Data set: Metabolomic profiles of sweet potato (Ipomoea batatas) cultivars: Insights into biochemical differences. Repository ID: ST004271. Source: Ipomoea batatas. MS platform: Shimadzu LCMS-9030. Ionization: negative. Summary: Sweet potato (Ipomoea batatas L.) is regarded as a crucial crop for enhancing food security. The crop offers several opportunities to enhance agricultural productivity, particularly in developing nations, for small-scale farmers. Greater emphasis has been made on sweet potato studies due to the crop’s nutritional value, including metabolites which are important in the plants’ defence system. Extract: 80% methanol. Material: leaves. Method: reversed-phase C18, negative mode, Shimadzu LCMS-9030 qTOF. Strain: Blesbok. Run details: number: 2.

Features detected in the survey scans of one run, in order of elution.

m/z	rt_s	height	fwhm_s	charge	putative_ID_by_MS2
722.0652	374	3.8e3	5	1
723.1019	374	3.6e3	6	-
721.9326	374	3.6e3	5	3
723.1943	374	5.2e3	4	1
807.3130	375	7.2e4	13	1
793.2973	375	2.8e4	15	1
677.3673	375	9.7e3	7	-
773.3380	375	1.3e4	15	-
775.2866	375	6.1e3	13	1
723.1587	376	4.5e3	6	-
711.4998	376	3.5e3	2	-
723.2550	376	3.4e3	6	-
697.3671	379	3.3e3	5	1
722.5570	381	6.5e3	6	-
723.2227	381	5.2e3	1	-
721.5720	381	5.1e3	5	-
721.4781	381	3.8e3	3	-
711.4968	381	3.5e3	2	1
810.3188	381	4.2e3	12	-
779.3255	382	4.1e3	15	-
722.5296	384	8.5e3	2	-
723.2096	384	4.6e3	5	-
575.2545	385	9.1e3	9	1
733.2383	385	2.5e4	7	1
820.1867	385	1.4e4	5	1
721.5565	385	6.9e3	3	-
722.5464	385	4.3e3	2	-
819.1846	386	2.0e4	5	-
527.2872	386	1.4e4	6	1	C27H43O10-
311.2018	387	1.4e4	5	1	C21H27O2-
347.1719	387	1.4e4	3	1
783.2304	389	5.2e3	8	1
277.2175	389	9.3e3	7	-
514.3114	389	8.8e3	6	1
612.2887	389	3.6e3	13	1
559.8432	390	4.0e3	4	-
559.6211	390	3.7e3	3	-
549.2846	390	8.6e4	6	1
559.9820	390	3.8e3	4	-
559.3137	390	5.2e5	14	1
559.5845	390	4.2e3	2	-
576.3036	390	4.0e3	7	1
560.0311	390	3.9e3	4	2
613.2334	390	1.2e4	6	1
609.3058	390	8.9e3	6	1
513.3079	390	2.7e4	7	-
560.4766	390	5.7e3	6	-
559.8115	390	4.0e3	4	-
559.9295	390	3.6e3	5	-
611.2850	391	1.2e4	7	-
265.1483	391	9.6e3	8	-
502.2948	391	7.6e3	7	1	C25H45NO7P-
406.2605	391	5.9e3	6	1
687.2327	393	1.2e4	6	1
737.2252	393	3.4e3	5	1
474.2633	393	1.1e4	6	1	LPE 18:3, C23H42NO7P [M-H]-
562.3176	393	3.0e4	9	-
723.3824	394	7.8e4	6	1
713.3529	394	1.1e4	6	1
364.2495	394	3.7e3	6	1
809.3287	394	6.1e3	6	1
677.3768	394	1.1e4	6	1
773.1789	394	5.7e3	6	1
795.3129	394	5.1e3	6	1
563.3203	394	8.7e3	9	1
791.3703	395	4.6e3	6	-
559.4889	395	5.3e3	2	-
518.2534	395	1.0e4	7	-
559.4119	397	4.2e3	3	-
560.4509	397	3.5e3	4	-
130.9437	399	3.8e3	16	-
559.4945	400	4.7e3	4	-
560.4596	401	4.1e3	2	-
530.3067	404	3.8e3	6	-
476.2792	404	2.0e4	6	-	LPE 18:2, C23H44NO7P [M-H]-
577.4874	404	4.8e3	7	-
529.3031	404	1.1e4	6	-	C27H45O10-
577.1388	405	2.4e4	1	-
699.3827	405	1.5e4	6	1
477.2826	405	4.9e3	6	-
577.9955	405	3.7e3	3	-
577.7766	405	3.4e3	9	-
580.2740	406	1.8e4	12	-
297.1532	406	4.1e3	11	-	C16H25O3S-
577.2703	406	5.1e5	15	1
593.2745	406	9.7e4	10	1	LPI 18:3, C27H47O12P [M-H]-
577.8074	406	3.9e3	8	3
578.0516	406	3.7e3	11	-
577.5810	406	3.7e3	8	-
578.4487	406	4.7e3	9	-
578.2192	406	4.4e3	6	-
577.9992	406	3.9e3	5	-
577.8962	406	3.8e3	5	-
677.1958	407	4.9e3	9	1
579.1576	407	3.8e3	3	-
595.2805	407	7.5e3	10	1
578.1647	407	5.0e3	11	-
581.2757	407	4.2e3	12	-
578.3938	408	4.3e3	6	-
578.0795	408	3.3e3	9	-
